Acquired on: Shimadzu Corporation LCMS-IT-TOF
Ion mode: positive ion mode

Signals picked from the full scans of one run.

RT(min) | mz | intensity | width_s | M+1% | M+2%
26.39 | 162.008 | 4.9e4 | 9 | - | -
26.39 | 116.072 | 2.9e4 | 6 | - | -
26.40 | 117.056 | 5.0e4 | 12 | - | -
26.42 | 190.993 | 7.9e4 | 13 | - | -
26.42 | 183.987 | 7.3e4 | 30 | - | -
26.44 | 171.991 | 1.4e5 | 7 | - | -
26.44 | 171.147 | 2.4e4 | 8 | - | -
26.44 | 121.611 | 2.0e4 | 7 | - | -
26.45 | 151.037 | 9.7e4 | 9 | - | -
26.47 | 111.045 | 3.6e4 | 12 | - | -
26.47 | 104.067 | 2.4e4 | 11 | - | -
26.49 | 160.100 | 5.0e4 | 4 | - | -
26.49 | 133.045 | 4.7e4 | 16 | - | -
26.49 | 185.117 | 4.5e4 | 13 | - | -
26.50 | 165.046 | 6.3e4 | 10 | - | -
26.50 | 181.986 | 2.9e4 | 6 | - | -
26.50 | 112.034 | 2.9e4 | 6 | - | -
26.52 | 147.022 | 9.6e4 | 6 | - | -
26.52 | 102.963 | 5.0e4 | 8 | - | -
26.54 | 180.989 | 1.3e5 | 3 | - | -
26.54 | 157.084 | 9.9e4 | 4 | - | -
26.54 | 110.011 | 8.4e4 | 8 | - | -
26.54 | 199.171 | 3.4e4 | 12 | - | -
26.55 | 113.958 | 1.1e5 | 9 | - | -
26.55 | 155.072 | 8.5e4 | 7 | - | -
26.55 | 95.043 | 7.6e4 | 17 | - | -
26.57 | 98.988 | 8.9e4 | 5 | - | -
26.57 | 105.032 | 8.1e4 | 8 | - | -
26.59 | 128.022 | 2.1e5 | 12 | - | -
26.59 | 139.038 | 8.7e4 | 7 | - | -
26.59 | 129.014 | 3.4e4 | 7 | - | -
26.59 | 132.044 | 2.7e4 | 9 | - | -
26.59 | 150.981 | 2.7e4 | 11 | - | -
26.59 | 84.955 | 2.1e4 | 8 | - | -
26.60 | 118.085 | 4.9e4 | 8 | - | -
26.62 | 121.522 | 2.7e4 | 24 | - | -
26.64 | 167.010 | 2.1e5 | 8 | - | -
26.64 | 121.195 | 1.6e5 | 51 | - | -
26.64 | 144.990 | 1.4e5 | 39 | - | -
26.64 | 160.099 | 7.3e4 | 10 | - | -
26.65 | 103.062 | 9.4e4 | 7 | - | -
26.65 | 181.993 | 3.0e4 | 10 | - | -
26.65 | 116.066 | 2.4e4 | 14 | - | -
26.67 | 124.045 | 1.2e5 | 7 | - | -
26.67 | 102.966 | 1.1e5 | 12 | - | -
26.67 | 173.074 | 9.7e4 | 13 | - | -
26.67 | 116.103 | 8.1e4 | 7 | - | -
26.67 | 95.047 | 5.5e4 | 10 | - | -
26.67 | 121.662 | 3.6e4 | 41 | - | -
26.69 | 125.985 | 1.4e5 | 34 | - | -
26.69 | 110.017 | 5.4e4 | 7 | - | -
26.70 | 175.099 | 1.4e5 | 11 | - | -
26.70 | 177.057 | 4.4e4 | 8 | - | -
26.72 | 130.965 | 3.7e4 | 17 | - | -
26.74 | 113.959 | 7.2e4 | 6 | - | -
26.74 | 172.096 | 5.8e4 | 25 | - | -
26.74 | 159.063 | 3.0e4 | 8 | - | -
26.75 | 150.053 | 1.5e5 | 5 | - | -
26.75 | 172.982 | 3.0e4 | 7 | - | -
26.77 | 180.989 | 3.8e4 | 6 | - | -
26.77 | 116.108 | 2.7e4 | 14 | - | -
26.79 | 148.977 | 1.0e5 | 9 | - | -
26.79 | 181.051 | 9.8e4 | 8 | - | -
26.79 | 173.086 | 7.8e4 | 8 | - | -
26.80 | 132.098 | 3.1e4 | 9 | - | -
26.82 | 153.064 | 1.6e5 | 5 | - | -
26.82 | 124.049 | 1.6e5 | 9 | - | -
26.82 | 121.483 | 8.4e4 | 14 | - | -
26.84 | 158.021 | 2.0e5 | 18 | - | -
26.84 | 176.974 | 7.9e4 | 13 | - | -
26.84 | 97.003 | 7.1e4 | 4 | - | -
26.85 | 115.072 | 1.7e5 | 11 | - | -
26.85 | 118.085 | 5.5e4 | 8 | - | -
26.85 | 104.995 | 3.0e4 | 10 | - | -
26.87 | 131.065 | 1.7e5 | 8 | - | -
26.87 | 160.964 | 1.3e5 | 6 | - | -
26.87 | 141.009 | 1.1e5 | 9 | - | -
26.87 | 139.042 | 1.0e5 | 6 | - | -
26.89 | 140.055 | 1.7e5 | 6 | - | -
26.89 | 129.019 | 3.9e4 | 9 | - | -
26.89 | 121.968 | 3.1e4 | 89 | - | -
26.90 | 108.954 | 8.6e4 | 12 | - | -
26.90 | 162.001 | 6.6e4 | 13 | - | -
26.90 | 171.989 | 6.0e4 | 12 | - | -
26.90 | 138.990 | 5.4e4 | 13 | - | -
26.94 | 132.046 | 1.1e5 | 7 | - | -
26.94 | 190.999 | 4.2e4 | 12 | - | -
26.95 | 131.038 | 1.4e5 | 9 | - | -
26.95 | 181.055 | 1.1e5 | 12 | - | -
26.97 | 120.074 | 1.6e5 | 9 | - | -
26.99 | 117.052 | 1.1e5 | 9 | - | -
26.99 | 101.058 | 3.2e4 | 12 | - | -
26.99 | 135.099 | 2.4e4 | 7 | - | -
26.99 | 187.968 | 2.4e4 | 10 | - | -
27.00 | 158.024 | 1.6e5 | 6 | - | -
27.00 | 125.986 | 1.6e5 | 5 | - | -
27.00 | 124.045 | 1.5e5 | 4 | - | -
27.00 | 174.987 | 4.9e4 | 19 | - | -
27.00 | 95.047 | 4.5e4 | 23 | - | -
27.00 | 105.037 | 3.6e4 | 13 | - | -
27.00 | 132.105 | 3.1e4 | 16 | - | -
27.00 | 121.688 | 1.8e4 | 29 | - | -
27.02 | 145.050 | 2.0e5 | 15 | - | -
27.02 | 167.012 | 2.0e5 | 19 | - | -
27.02 | 148.976 | 1.1e5 | 7 | - | -
27.02 | 95.043 | 1.0e5 | 15 | - | -
27.02 | 157.079 | 6.4e4 | 10 | - | -
27.02 | 158.081 | 3.0e4 | 9 | - | -
27.04 | 177.051 | 1.3e5 | 8 | - | -
27.04 | 175.095 | 1.2e5 | 6 | - | -
27.05 | 124.047 | 2.2e5 | 5 | - | -
27.05 | 153.063 | 1.8e5 | 11 | - | -
27.05 | 102.529 | 7.2e4 | 22 | - | -
27.05 | 122.548 | 5.9e4 | 10 | - | -
27.05 | 191.104 | 2.7e4 | 6 | - | -
27.07 | 144.993 | 1.2e5 | 12 | - | -
27.07 | 131.031 | 1.1e5 | 9 | - | -
27.07 | 100.072 | 3.9e4 | 11 | - | -
27.09 | 120.873 | 1.5e5 | 7 | - | -
27.09 | 121.476 | 1.4e5 | 21 | - | -
27.09 | 107.050 | 1.1e5 | 8 | - | -
27.09 | 189.047 | 1.1e5 | 7 | - | -
27.09 | 173.079 | 1.0e5 | 5 | - | -
27.09 | 184.167 | 5.0e4 | 18 | - | -
27.09 | 100.021 | 3.0e4 | 11 | - | -
27.10 | 103.039 | 1.6e5 | 6 | - | -
27.10 | 122.545 | 1.3e5 | 4 | - | -
27.10 | 101.053 | 6.4e4 | 9 | - | -
27.10 | 172.095 | 5.4e4 | 10 | - | -
27.12 | 115.071 | 1.2e5 | 11 | - | -
27.14 | 145.047 | 1.7e5 | 13 | - | -
27.14 | 199.171 | 4.0e4 | 26 | - | -
27.15 | 117.052 | 5.7e4 | 15 | - | -
27.17 | 150.053 | 5.9e4 | 6 | - | -
27.17 | 181.993 | 5.8e4 | 9 | - | -
27.19 | 98.987 | 1.3e5 | 7 | - | -
27.19 | 171.990 | 1.0e5 | 11 | - | -
27.19 | 126.050 | 6.3e4 | 16 | - | -
27.19 | 131.065 | 4.7e4 | 12 | - | -
27.20 | 128.044 | 1.5e5 | 8 | - | -
27.20 | 147.029 | 1.2e5 | 45 | - | -
27.20 | 174.110 | 8.2e4 | 8 | - | -
27.20 | 90.521 | 6.3e4 | 6 | - | -
27.20 | 151.032 | 5.0e4 | 10 | - | -
27.20 | 107.067 | 2.4e4 | 5 | - | -
27.22 | 128.019 | 1.2e5 | 14 | - | -
27.22 | 175.102 | 1.2e5 | 4 | - | -
27.22 | 131.071 | 9.0e4 | 6 | - | -
27.22 | 157.085 | 8.7e4 | 17 | - | -
27.22 | 152.020 | 6.7e4 | 12 | - | -
27.22 | 181.050 | 5.2e4 | 7 | - | -
27.22 | 97.003 | 3.7e4 | 6 | - | -
27.24 | 91.021 | 2.0e5 | 10 | - | -
27.24 | 145.052 | 1.5e5 | 3 | - | -
27.24 | 122.545 | 1.3e5 | 6 | - | -
27.24 | 113.054 | 3.4e4 | 7 | - | -
27.24 | 92.980 | 2.7e4 | 6 | - | -
27.24 | 150.981 | 2.4e4 | 9 | - | -
27.25 | 140.047 | 2.1e5 | 30 | - | -
27.25 | 185.111 | 7.3e4 | 10 | - | -
27.25 | 188.057 | 4.9e4 | 9 | - | -
27.25 | 90.940 | 2.7e4 | 39 | - | -
27.27 | 103.037 | 1.2e5 | 6 | - | -
27.27 | 105.036 | 4.4e4 | 6 | - | -
27.29 | 153.062 | 2.2e5 | 14 | - | -
27.29 | 147.066 | 2.0e5 | 16 | - | -
27.29 | 108.953 | 9.9e4 | 7 | - | -
27.30 | 102.965 | 8.3e4 | 9 | - | -
27.30 | 131.972 | 4.4e4 | 17 | - | -
27.32 | 157.081 | 1.4e5 | 8 | - | -
27.34 | 113.058 | 4.8e4 | 4 | - | -
27.35 | 121.527 | 4.6e4 | 19 | - | -
27.35 | 185.117 | 4.2e4 | 8 | - | -
27.35 | 155.078 | 3.6e4 | 14 | - | -
27.37 | 95.045 | 1.0e5 | 5 | - | -
27.39 | 137.055 | 9.7e4 | 15 | - | -
27.39 | 134.992 | 5.7e4 | 6 | - | -
27.40 | 160.100 | 1.5e5 | 10 | - | -
27.42 | 115.044 | 1.7e5 | 21 | - | -
27.42 | 160.095 | 1.0e5 | 21 | - | -
27.42 | 101.057 | 6.2e4 | 15 | - | -
27.42 | 174.988 | 2.6e4 | 8 | - | -
27.44 | 91.021 | 2.0e5 | 5 | - | -
27.44 | 145.047 | 1.7e5 | 26 | - | -
27.44 | 121.197 | 1.6e5 | 27 | - | -
27.44 | 125.982 | 1.5e5 | 3 | - | -
27.44 | 180.994 | 1.3e5 | 7 | - | -
27.44 | 103.061 | 8.3e4 | 7 | - | -
27.44 | 100.072 | 3.7e4 | 24 | - | -
27.45 | 178.973 | 1.2e5 | 11 | - | -
27.45 | 121.464 | 3.9e4 | 4 | - | -
27.45 | 183.290 | 1.8e4 | 4 | - | -
27.47 | 137.060 | 7.7e4 | 6 | - | -
27.47 | 138.988 | 5.8e4 | 15 | - | -
27.47 | 131.977 | 3.7e4 | 8 | - | -
27.47 | 92.980 | 2.4e4 | 11 | - | -
27.49 | 115.072 | 1.8e5 | 16 | - | -
27.49 | 97.003 | 3.1e4 | 15 | - | -
27.50 | 121.482 | 1.1e5 | 14 | - | -
27.50 | 104.026 | 3.0e4 | 13 | - | -
27.54 | 103.039 | 1.6e5 | 8 | - | -
27.54 | 120.076 | 9.9e4 | 6 | - | -
27.54 | 117.052 | 9.6e4 | 9 | - | -
27.54 | 159.058 | 5.1e4 | 8 | - | -
27.54 | 151.033 | 4.2e4 | 6 | - | -
27.54 | 129.019 | 3.7e4 | 5 | - | -
27.54 | 125.000 | 3.7e4 | 7 | - | -
27.55 | 147.062 | 1.7e5 | 8 | - | -
27.55 | 176.981 | 3.7e4 | 5 | - | -
27.55 | 113.963 | 3.5e4 | 22 | - | -
27.55 | 199.171 | 2.7e4 | 10 | - | -
27.57 | 125.985 | 1.5e5 | 8 | - | -
27.57 | 169.051 | 9.7e4 | 8 | - | -
27.57 | 170.040 | 8.9e4 | 9 | - | -
27.57 | 108.953 | 5.8e4 | 5 | - | -
27.57 | 148.977 | 5.2e4 | 17 | - | -
27.59 | 102.962 | 1.5e5 | 7 | - | -
27.59 | 186.980 | 3.7e4 | 8 | - | -
27.60 | 128.017 | 1.6e5 | 10 | - | -
27.60 | 100.033 | 4.2e4 | 8 | - | -
27.62 | 132.045 | 6.5e4 | 13 | - | -
27.62 | 118.086 | 3.7e4 | 21 | - | -
27.64 | 146.028 | 3.7e4 | 9 | - | -
27.64 | 116.103 | 3.1e4 | 11 | - | -
27.65 | 139.044 | 5.8e4 | 8 | - | -
27.65 | 172.095 | 3.7e4 | 18 | - | -
27.67 | 167.014 | 1.9e5 | 18 | - | -
27.67 | 145.051 | 1.8e5 | 13 | - | -
27.67 | 175.102 | 1.5e5 | 7 | - | -
27.67 | 172.041 | 4.0e4 | 16 | - | -
27.69 | 144.991 | 1.7e5 | 51 | - | -
27.69 | 121.476 | 1.3e5 | 25 | - | -
27.69 | 138.058 | 2.7e4 | 6 | - | -
27.69 | 172.982 | 2.4e4 | 9 | - | -
27.70 | 163.129 | 2.2e5 | 15 | - | -
27.70 | 178.973 | 1.6e5 | 10 | - | -
27.70 | 189.042 | 6.5e4 | 10 | - | -
27.70 | 131.065 | 4.2e4 | 15 | - | -
27.70 | 138.991 | 4.1e4 | 16 | - | -
27.70 | 112.040 | 3.1e4 | 10 | - | -
27.72 | 140.051 | 1.7e5 | 15 | - | -
27.72 | 146.078 | 1.4e5 | 12 | - | -
27.72 | 160.095 | 1.2e5 | 16 | - | -
27.72 | 151.037 | 1.1e5 | 7 | - | -
27.72 | 108.954 | 8.3e4 | 6 | - | -
27.72 | 172.102 | 3.7e4 | 16 | - | -
27.72 | 117.089 | 3.0e4 | 15 | - | -
27.74 | 102.531 | 1.1e5 | 6 | - | -
27.74 | 188.064 | 5.6e4 | 8 | - | -
27.75 | 120.076 | 1.0e5 | 9 | - | -
27.75 | 117.052 | 8.0e4 | 14 | - | -
27.75 | 195.137 | 5.8e4 | 6 | - | -
27.77 | 127.040 | 1.4e5 | 6 | - | -
27.77 | 121.968 | 2.8e4 | 7 | - | -
27.79 | 105.034 | 1.3e5 | 6 | - | -
27.79 | 171.989 | 6.2e4 | 35 | - | -
27.79 | 171.147 | 4.4e4 | 23 | - | -
27.80 | 127.037 | 1.7e5 | 16 | - | -
27.80 | 101.053 | 8.0e4 | 7 | - | -
27.80 | 121.522 | 2.7e4 | 7 | - | -
27.82 | 125.984 | 1.8e5 | 28 | - | -
27.82 | 180.996 | 1.6e5 | 7 | - | -
27.82 | 128.018 | 1.4e5 | 15 | - | -
27.82 | 113.963 | 4.7e4 | 10 | - | -
27.84 | 124.046 | 1.9e5 | 37 | - | -
27.84 | 181.050 | 1.1e5 | 4 | - | -
27.84 | 97.003 | 6.0e4 | 7 | - | -
27.84 | 148.976 | 5.0e4 | 6 | - | -
27.84 | 116.977 | 1.7e4 | 10 | - | -
27.85 | 120.023 | 7.3e4 | 10 | - | -
27.85 | 174.111 | 6.5e4 | 10 | - | -
27.85 | 126.050 | 3.7e4 | 11 | - | -
27.87 | 125.982 | 1.2e5 | 6 | - | -
27.87 | 120.074 | 9.9e4 | 9 | - | -
27.87 | 144.071 | 7.1e4 | 10 | - | -
27.89 | 157.080 | 1.7e5 | 9 | - | -
27.89 | 132.100 | 3.9e4 | 16 | - | -
27.90 | 104.062 | 2.7e4 | 12 | - | -
27.92 | 177.058 | 1.4e5 | 6 | - | -
27.92 | 185.117 | 1.1e5 | 11 | - | -
27.92 | 181.991 | 7.4e4 | 7 | - | -
27.92 | 159.012 | 2.4e4 | 7 | - | -
27.94 | 110.017 | 1.1e5 | 14 | - | -
27.94 | 121.688 | 2.4e4 | 16 | - | -
27.94 | 183.290 | 2.1e4 | 34 | - | -
27.95 | 103.043 | 1.2e5 | 8 | - | -
27.95 | 82.020 | 4.0e4 | 14 | - | -
27.95 | 116.103 | 3.7e4 | 5 | - | -
27.97 | 105.032 | 1.3e5 | 10 | - | -
27.97 | 141.014 | 1.1e5 | 9 | - | -
27.97 | 156.038 | 7.9e4 | 9 | - | -
27.97 | 134.991 | 2.4e4 | 6 | - | -
27.99 | 167.008 | 1.7e5 | 7 | - | -
27.99 | 163.002 | 1.5e5 | 7 | - | -
27.99 | 180.993 | 1.4e5 | 3 | - | -
27.99 | 112.033 | 9.7e4 | 7 | - | -
27.99 | 121.464 | 3.9e4 | 25 | - | -
28.00 | 147.030 | 1.6e5 | 32 | - | -
28.00 | 160.965 | 1.1e5 | 5 | - | -
28.00 | 95.045 | 8.8e4 | 14 | - | -
28.00 | 152.020 | 7.7e4 | 6 | - | -
28.00 | 113.957 | 6.7e4 | 4 | - | -
28.00 | 176.974 | 5.3e4 | 5 | - | -
28.00 | 113.023 | 5.0e4 | 7 | - | -
28.00 | 152.127 | 3.9e4 | 10 | - | -
28.00 | 132.970 | 3.4e4 | 11 | - | -
28.02 | 184.983 | 1.9e5 | 20 | - | -
28.02 | 150.056 | 1.1e5 | 11 | - | -
28.04 | 101.058 | 3.4e4 | 10 | - | -
28.07 | 145.047 | 1.5e5 | 13 | - | -
28.07 | 90.521 | 6.0e4 | 14 | - | -
28.07 | 99.040 | 4.4e4 | 6 | - | -
28.07 | 152.134 | 3.7e4 | 12 | - | -
28.09 | 143.053 | 2.1e5 | 8 | - | -
28.09 | 167.013 | 2.0e5 | 16 | - | -
28.09 | 171.994 | 1.0e5 | 10 | - | -
28.12 | 115.040 | 1.3e5 | 10 | - | -
28.12 | 137.060 | 1.1e5 | 7 | - | -
28.12 | 120.022 | 7.4e4 | 8 | - | -
28.12 | 130.085 | 4.1e4 | 8 | - | -
28.14 | 189.049 | 1.2e5 | 15 | - | -
28.14 | 132.045 | 1.1e5 | 6 | - | -
28.14 | 181.053 | 1.0e5 | 9 | - | -
28.14 | 147.027 | 9.9e4 | 4 | - | -
28.14 | 177.051 | 8.0e4 | 6 | - | -
28.14 | 103.033 | 5.1e4 | 8 | - | -
28.14 | 196.042 | 3.1e4 | 9 | - | -
28.15 | 120.028 | 1.1e5 | 6 | - | -
28.15 | 121.968 | 3.4e4 | 15 | - | -
28.15 | 172.095 | 2.9e4 | 8 | - | -
28.17 | 163.133 | 2.0e5 | 7 | - | -
28.17 | 111.033 | 1.0e5 | 7 | - | -
28.17 | 150.017 | 7.6e4 | 8 | - | -
28.17 | 130.014 | 3.1e4 | 12 | - | -
28.19 | 105.036 | 1.2e5 | 5 | - | -
28.19 | 117.053 | 9.6e4 | 5 | - | -
28.20 | 132.051 | 1.8e5 | 8 | - | -
28.20 | 121.195 | 9.9e4 | 15 | - | -
28.20 | 94.042 | 6.9e4 | 6 | - | -
28.20 | 171.148 | 6.9e4 | 11 | - | -
28.22 | 153.062 | 1.9e5 | 12 | - | -
28.22 | 186.016 | 1.6e5 | 6 | - | -
28.24 | 180.067 | 2.1e5 | 19 | - | -
28.25 | 127.039 | 1.2e5 | 11 | - | -
28.25 | 171.996 | 5.1e4 | 7 | - | -
28.27 | 163.128 | 1.5e5 | 11 | - | -
28.29 | 133.045 | 3.2e4 | 7 | - | -
28.29 | 169.126 | 2.4e4 | 8 | - | -
28.30 | 147.060 | 2.0e5 | 17 | - | -
28.30 | 131.031 | 7.3e4 | 10 | - | -
28.32 | 145.049 | 1.6e5 | 9 | - | -
28.32 | 180.989 | 1.3e5 | 12 | - | -
28.32 | 114.088 | 4.2e4 | 10 | - | -
28.35 | 112.030 | 1.7e5 | 7 | - | -
28.37 | 175.096 | 1.2e5 | 5 | - | -
28.37 | 130.086 | 3.9e4 | 11 | - | -
28.39 | 95.046 | 9.7e4 | 7 | - | -
28.39 | 137.058 | 9.5e4 | 7 | - | -
28.42 | 197.567 | 3.0e4 | 5 | - | -
